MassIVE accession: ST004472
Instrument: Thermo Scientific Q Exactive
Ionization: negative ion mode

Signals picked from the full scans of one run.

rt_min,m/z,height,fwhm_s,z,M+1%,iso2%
2.88,180.842,2.2e5,6,-,-,-
2.88,270.207,1.3e5,3,-,-,-
2.88,281.139,1.3e5,9,-,-,-
2.88,173.118,1.2e5,6,-,-,-
2.88,253.217,1.2e5,7,-,-,-
2.88,446.202,6.1e5,6,1,28,-
2.88,460.216,3.9e5,6,1,32,-
2.88,924.506,3.0e5,6,-,-,-
2.88,513.920,2.6e5,2,-,-,-
2.88,226.061,2.4e5,4,-,-,-
2.88,166.044,2.2e5,4,-,-,-
2.88,178.844,2.0e5,6,-,-,-
2.88,227.058,2.0e5,4,-,-,-
2.88,99.045,1.8e5,12,-,-,-
2.88,169.087,1.7e5,14,-,-,-
2.88,155.071,1.7e5,11,-,-,-
2.88,462.758,1.5e5,5,-,-,-
2.88,113.061,1.4e5,6,-,-,-
2.88,267.160,1.3e5,6,-,-,-
2.88,242.122,1.2e5,8,-,-,-
2.89,344.075,3.1e5,6,-,-,-
2.89,136.040,1.9e5,6,-,-,-
2.89,463.234,1.5e5,5,-,-,-
2.89,491.266,1.4e5,7,-,-,-
2.89,127.040,1.2e5,18,-,-,-
2.89,209.118,1.2e5,7,-,-,-
2.89,503.338,1.1e5,4,-,-,-
2.89,682.380,1.1e5,6,-,-,-
2.89,149.009,5.3e5,5,-,-,-
2.89,167.037,3.1e5,4,-,-,-
2.89,140.919,2.7e5,7,-,-,-
2.89,185.118,2.1e5,6,-,-,-
2.89,317.153,1.3e5,3,-,-,-
2.89,330.252,1.2e5,7,-,-,-
2.90,166.040,4.7e5,4,-,-,-
2.90,514.654,3.6e5,5,1,28,-
2.90,270.617,3.0e5,6,-,-,-
2.90,704.295,2.3e5,4,1,51,-
2.90,241.108,1.7e5,12,-,-,-
2.90,307.264,1.5e5,7,-,-,-
